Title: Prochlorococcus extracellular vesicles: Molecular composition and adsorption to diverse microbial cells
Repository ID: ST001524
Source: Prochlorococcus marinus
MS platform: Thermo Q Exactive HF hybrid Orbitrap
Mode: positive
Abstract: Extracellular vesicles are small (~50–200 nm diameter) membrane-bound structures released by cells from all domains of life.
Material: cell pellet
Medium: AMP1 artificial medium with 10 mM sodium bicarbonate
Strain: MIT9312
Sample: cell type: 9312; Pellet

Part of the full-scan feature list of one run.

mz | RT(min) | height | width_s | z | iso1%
448.329 | 2.01 | 7.6e4 | 4 | - | -
300.181 | 2.01 | 7.4e4 | 10 | - | -
330.228 | 2.01 | 7.4e4 | 7 | - | -
184.920 | 2.01 | 6.8e4 | 9 | - | -
80.948 | 2.01 | 6.7e4 | 11 | - | -
255.159 | 2.01 | 6.5e4 | 5 | - | -
232.119 | 2.01 | 6.4e4 | 20 | - | -
173.082 | 2.01 | 6.1e4 | 12 | - | -
288.290 | 2.04 | 6.7e5 | 15 | 1 | 20
279.080 | 2.04 | 1.1e5 | 6 | - | -
485.359 | 2.04 | 9.2e4 | 6 | - | -
318.112 | 2.04 | 7.8e4 | 7 | - | -
231.117 | 2.04 | 7.1e4 | 4 | - | -
387.180 | 2.04 | 6.7e4 | 4 | - | -
404.207 | 2.04 | 6.6e4 | 6 | - | -
249.185 | 2.04 | 6.3e4 | 10 | - | -
313.162 | 2.06 | 1.4e5 | 9 | - | -
215.093 | 2.06 | 1.3e5 | 10 | - | -
261.110 | 2.06 | 1.2e5 | 6 | - | -
360.238 | 2.06 | 8.8e4 | 7 | - | -
350.194 | 2.07 | 3.2e5 | 7 | - | -
81.071 | 2.07 | 3.1e5 | 7 | - | -
232.069 | 2.07 | 2.8e5 | 6 | - | -
130.025 | 2.07 | 2.4e5 | 6 | - | -
168.040 | 2.07 | 2.0e5 | 6 | - | -
324.202 | 2.07 | 9.2e4 | 6 | - | -
171.051 | 2.07 | 8.8e4 | 4 | - | -
260.186 | 2.07 | 7.8e4 | 6 | - | -
208.133 | 2.07 | 7.4e4 | 15 | - | -
263.149 | 2.09 | 1.9e5 | 5 | - | -
192.138 | 2.09 | 1.8e5 | 9 | - | -
265.064 | 2.09 | 1.4e5 | 7 | - | -
163.076 | 2.09 | 7.0e4 | 23 | - | -
432.281 | 2.09 | 6.1e4 | 16 | - | -
267.226 | 2.09 | 5.9e4 | 127 | - | -
280.176 | 2.10 | 2.9e5 | 6 | - | -
285.131 | 2.10 | 2.1e5 | 6 | - | -
199.181 | 2.10 | 1.4e5 | 8 | - | -
309.227 | 2.10 | 9.3e4 | 6 | - | -
268.212 | 2.10 | 7.5e4 | 6 | - | -
263.085 | 2.10 | 7.5e4 | 5 | - | -
187.127 | 2.10 | 7.2e4 | 7 | - | -
122.547 | 2.10 | 5.9e4 | 22 | - | -
224.186 | 2.12 | 6.0e5 | 7 | - | -
113.060 | 2.12 | 3.7e5 | 7 | - | -
241.105 | 2.12 | 1.2e5 | 6 | - | -
131.107 | 2.12 | 1.2e5 | 5 | - | -
390.249 | 2.12 | 1.2e5 | 8 | - | -
219.123 | 2.12 | 1.1e5 | 5 | - | -
236.149 | 2.12 | 1.0e5 | 5 | - | -
115.095 | 2.12 | 6.3e4 | 34 | - | -
122.007 | 2.12 | 6.2e4 | 11 | - | -
163.133 | 2.15 | 3.3e5 | 9 | - | -
353.218 | 2.15 | 2.8e5 | 8 | 1 | 18
185.115 | 2.15 | 2.2e5 | 9 | - | -
243.084 | 2.15 | 1.1e5 | 5 | - | -
238.129 | 2.15 | 9.9e4 | 5 | - | -
321.242 | 2.15 | 9.5e4 | 8 | - | -
221.102 | 2.15 | 8.4e4 | 6 | - | -
233.079 | 2.15 | 7.7e4 | 4 | - | -
251.185 | 2.17 | 5.0e5 | 7 | 1 | 13
299.121 | 2.18 | 1.9e5 | 9 | - | -
260.222 | 2.18 | 1.7e5 | 8 | - | -
169.122 | 2.18 | 5.9e4 | 7 | - | -
273.167 | 2.20 | 3.5e5 | 8 | - | -
232.154 | 2.20 | 1.4e5 | 7 | - | -
219.095 | 2.20 | 5.9e4 | 5 | - | -
200.165 | 2.22 | 3.3e5 | 10 | - | -
254.136 | 2.22 | 1.3e5 | 5 | - | -
132.048 | 2.22 | 1.1e5 | 4 | - | -
303.178 | 2.22 | 7.9e4 | 4 | - | -
344.228 | 2.22 | 7.8e4 | 24 | - | -
352.321 | 2.22 | 7.3e4 | 19 | - | -
209.154 | 2.22 | 6.6e4 | 7 | - | -
173.107 | 2.23 | 6.1e5 | 10 | 1 | 10
308.028 | 2.23 | 2.1e5 | 10 | - | -
180.102 | 2.23 | 1.2e5 | 11 | - | -
281.196 | 2.23 | 8.5e4 | 7 | - | -
282.137 | 2.25 | 4.0e5 | 6 | - | -
163.032 | 2.25 | 3.0e5 | 8 | - | -
198.185 | 2.25 | 2.2e5 | 16 | - | -
343.190 | 2.25 | 2.1e5 | 7 | - | -
237.170 | 2.25 | 1.9e5 | 7 | - | -
335.978 | 2.25 | 1.4e5 | 39 | - | -
304.119 | 2.25 | 9.1e4 | 5 | - | -
206.078 | 2.26 | 4.3e5 | 8 | - | -
109.102 | 2.26 | 4.3e5 | 12 | - | -
348.210 | 2.26 | 2.4e5 | 9 | 1 | 36
304.285 | 2.26 | 1.6e5 | 8 | - | -
204.059 | 2.26 | 1.1e5 | 8 | - | -
173.117 | 2.26 | 1.1e5 | 6 | - | -
233.186 | 2.26 | 1.0e5 | 6 | - | -
120.081 | 2.26 | 1.0e5 | 30 | - | -
296.045 | 2.26 | 8.7e4 | 34 | - | -
207.017 | 2.26 | 8.4e4 | 26 | - | -
279.170 | 2.26 | 7.0e4 | 7 | - | -
404.032 | 2.26 | 6.8e4 | 34 | - | -
348.112 | 2.26 | 6.7e4 | 5 | - | -
187.098 | 2.26 | 6.3e4 | 22 | - | -
119.086 | 2.26 | 6.1e4 | 5 | - | -
